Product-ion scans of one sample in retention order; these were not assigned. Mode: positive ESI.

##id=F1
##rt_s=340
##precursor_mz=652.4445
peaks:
101.1087 0.015
102.1289 0.281
119.0881 0.026
243.1209 0.022
243.2101 0.030
261.1264 0.016
338.2638 0.071
414.2765 0.020
439.2101 0.030
551.3303 0.045
617.4948 0.018
617.5136 0.112
635.3595 0.611
635.5117 0.018
650.4417 0.049
652.4406 1.000

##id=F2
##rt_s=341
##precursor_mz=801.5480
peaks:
163.1124 0.013
203.1432 0.103
219.1740 1.000
219.7941 0.017
219.9272 0.016
220.0284 0.024
220.1451 0.051
560.2698 0.022
566.3561 0.029
616.3339 0.028
672.3948 0.033
728.4586 0.128
784.5200 0.418
798.9904 0.033
801.5463 0.546

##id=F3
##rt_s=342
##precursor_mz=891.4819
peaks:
184.0724 0.032
219.1747 0.043
524.2695 0.027
588.3411 0.033
610.3189 0.063
611.2957 0.022
611.3248 0.094
614.5148 0.011
631.5576 0.019
743.4434 0.011
799.4921 0.011
799.5188 0.011
804.5469 0.696
806.4995 0.978
809.5004 0.037
829.4891 0.139
831.4167 0.015
831.4747 0.048
833.5665 0.039
874.5317 0.011
891.4766 1.000

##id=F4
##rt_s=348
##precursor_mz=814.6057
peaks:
184.0731 0.134
627.5325 0.019
631.4686 0.040
755.4587 0.052
756.5505 1.000
780.5461 0.021
781.5564 0.020
814.6013 0.199

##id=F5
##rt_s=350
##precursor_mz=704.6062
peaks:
86.0981 0.014
125.0001 0.042
184.0730 1.000
185.0763 0.319
686.5621 0.075
702.3311 0.029

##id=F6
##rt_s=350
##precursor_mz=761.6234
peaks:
184.0733 0.243
185.0801 0.012
524.3093 0.015
685.5763 0.012
703.5706 1.000

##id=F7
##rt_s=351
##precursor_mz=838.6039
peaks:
184.0733 0.111
780.5488 1.000
838.6021 0.221

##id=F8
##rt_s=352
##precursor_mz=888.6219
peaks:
184.0730 0.096
309.2722 0.010
341.3025 0.014
342.3075 0.014
526.3317 0.012
620.4771 0.010
627.5281 0.056
628.5333 0.297
693.4210 0.011
744.4757 0.017
757.5438 0.018
803.5364 0.070
806.5428 0.019
828.5388 0.059
829.4966 0.026
830.5635 1.000
844.5389 0.015
888.6086 0.304

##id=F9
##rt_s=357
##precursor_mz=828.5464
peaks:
623.4990 0.012
645.4819 0.146
769.4744 0.159
770.5598 0.008
828.5468 1.000

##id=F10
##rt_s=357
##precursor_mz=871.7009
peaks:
184.0721 0.108
185.0742 0.024
309.2760 0.085
310.2889 0.024
502.3266 0.023
559.3798 0.069
756.5625 0.024
767.5206 0.020
782.5661 0.049
783.5645 0.189
784.5697 1.000
789.5701 0.016
804.5469 0.044
811.4821 0.016
811.5016 0.015
812.4611 0.026
812.4911 0.023
828.5383 0.025
849.5396 0.014
854.6470 0.020
854.6807 0.035
863.1031 0.031

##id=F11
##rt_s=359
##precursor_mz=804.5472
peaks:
146.9819 0.015
184.0731 0.011
599.4998 0.033
621.4830 0.150
745.4745 0.200
801.9824 0.007
804.5460 1.000

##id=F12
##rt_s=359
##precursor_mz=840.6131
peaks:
184.0731 0.305
657.4808 0.043
781.4761 0.041
782.5659 1.000

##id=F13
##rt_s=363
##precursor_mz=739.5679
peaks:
59.0641 0.015
556.5043 0.127
680.4950 0.220
739.5593 1.000

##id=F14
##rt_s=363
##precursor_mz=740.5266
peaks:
59.0635 0.066
184.0727 0.293
556.5079 0.089
557.5076 0.347
599.4990 1.000
680.4915 0.069
681.4953 0.858
738.2093 0.037

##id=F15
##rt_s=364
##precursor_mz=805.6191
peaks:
146.9848 0.016
184.0723 0.422
414.2635 0.013
600.5140 0.012
621.4825 0.044
622.4851 0.200
645.4910 0.020
717.5700 0.012
718.5751 0.011
745.4761 0.034
746.4769 0.213
769.4670 0.024
781.5476 0.013
782.5686 0.117
787.5963 0.018
803.0365 0.010
803.5371 0.011
805.6150 1.000

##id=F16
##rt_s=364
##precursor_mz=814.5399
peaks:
125.0001 0.034
184.0730 0.767
309.2792 0.091
478.3217 0.096
527.3205 0.044
550.3350 0.045
625.4955 0.038
629.5284 0.070
629.5507 0.060
631.5009 0.086
755.4780 0.084
755.5219 0.047
756.5508 0.915
782.5620 0.043
784.5264 0.085
805.5739 0.108
806.5649 1.000
811.9359 0.054

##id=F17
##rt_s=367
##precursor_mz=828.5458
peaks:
146.9815 0.006
623.5015 0.020
645.4830 0.160
769.4748 0.191
828.5470 1.000

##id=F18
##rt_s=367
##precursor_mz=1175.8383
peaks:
184.0733 0.084
645.4676 0.047
680.4908 0.067
680.5186 0.020
717.5864 0.576
718.5971 0.033
732.5331 0.043
739.5686 0.744
740.5740 0.072
741.5811 0.015
769.4785 0.029
769.4994 0.026
804.5675 0.019
806.5654 0.351
807.5899 0.014
826.0514 0.019
828.5486 0.574
829.5572 0.024
830.5745 0.012
1158.5508 0.027
1158.6001 0.079
1175.8395 1.000

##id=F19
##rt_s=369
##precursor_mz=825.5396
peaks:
184.0742 0.113
184.0988 0.007
185.0807 0.020
186.0900 0.007
325.3157 0.020
478.3185 0.084
550.3174 0.014
550.3338 0.041
580.5434 0.018
623.5100 0.038
681.4800 0.010
697.4242 0.029
739.5564 0.020
767.5757 0.078
785.4431 0.046
806.5622 0.080
825.5436 1.000

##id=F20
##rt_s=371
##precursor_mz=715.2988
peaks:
125.0004 0.146
184.0704 1.000
184.0891 0.133
308.1688 0.230
574.4583 0.157
574.4827 0.235
698.5059 0.087

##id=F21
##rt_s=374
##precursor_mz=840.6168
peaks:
184.0724 0.114
782.5633 1.000
840.6105 0.284

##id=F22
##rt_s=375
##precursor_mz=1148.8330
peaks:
184.0720 0.086
502.3188 0.012
597.4775 0.033
598.4799 0.015
721.4688 0.075
722.4762 0.037
758.5621 0.942
759.5678 0.355
772.5803 0.017
780.5438 1.000
781.5476 0.472
782.5556 0.023
1145.1678 0.011
1148.8304 0.685

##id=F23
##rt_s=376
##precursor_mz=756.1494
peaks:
125.0037 0.041
184.0731 1.000
185.0770 0.028
579.5143 0.066
579.5432 0.017

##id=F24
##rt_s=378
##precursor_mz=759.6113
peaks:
86.0986 0.038
125.0006 0.094
166.0631 0.017
184.0730 1.000
184.9620 0.020
185.0756 0.419
496.3371 0.027
497.3397 0.040
576.5019 0.022
757.1479 0.137

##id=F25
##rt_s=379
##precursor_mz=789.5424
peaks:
184.0729 0.104
185.0787 0.031
186.0745 0.027
187.0859 0.014
478.3293 0.073
502.3318 0.039
526.3252 0.062
575.5020 0.027
599.4888 0.024
604.5296 0.020
605.5166 0.010
606.4944 0.029
649.5218 0.013
661.4111 0.032
729.4852 0.012
730.4732 0.009
730.4925 0.012
730.5321 0.009
758.5630 0.026
759.5627 0.019
772.5821 0.019
789.5417 1.000

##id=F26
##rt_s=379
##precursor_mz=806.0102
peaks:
146.9823 0.060
184.0728 1.000
185.0759 0.056
597.4723 0.092
600.5078 0.047
622.4875 0.284
647.4982 0.137
648.4989 0.093
721.4642 0.053
721.4842 0.047
722.4755 0.062
745.4675 0.092
746.4747 0.274
759.5771 0.046
771.4765 0.040
772.4965 0.092
780.5456 0.559
781.5488 0.402
782.5812 0.041
784.5797 0.530
785.5826 0.707
786.5872 0.372

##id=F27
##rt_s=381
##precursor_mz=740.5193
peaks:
313.2726 0.102
599.4998 1.000
723.4130 0.039
740.5173 0.798

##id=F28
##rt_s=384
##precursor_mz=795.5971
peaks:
184.0729 0.108
185.0754 0.013
502.3293 0.011
579.5317 1.000
623.4994 0.030
626.5195 0.034
654.5526 0.023
747.4930 0.039
758.5633 0.017
759.5631 0.021
778.5560 0.170
780.5436 0.022
781.5515 0.033
782.5635 0.036
783.5635 0.024
784.5815 0.278
785.5853 0.025

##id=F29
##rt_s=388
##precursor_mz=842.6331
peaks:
184.0732 0.112
659.4932 0.084
783.4878 0.097
784.5795 1.000

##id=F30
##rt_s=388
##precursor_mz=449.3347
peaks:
59.0631 0.573
186.0872 0.009
350.3330 0.030
350.3542 0.006
366.1758 0.013
405.0271 0.007
432.2575 0.011
432.3894 0.018
432.4101 0.011
449.3352 1.000

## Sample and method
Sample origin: Rattus norvegicus
Study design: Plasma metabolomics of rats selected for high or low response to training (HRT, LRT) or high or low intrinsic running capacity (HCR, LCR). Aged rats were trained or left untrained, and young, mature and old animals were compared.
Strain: high capacity runner (HCR)
Sex: Male
Time: 126 week of age
Treatment: untrained control
Material: plasma
Method: RP LC-QTOF
Dataset: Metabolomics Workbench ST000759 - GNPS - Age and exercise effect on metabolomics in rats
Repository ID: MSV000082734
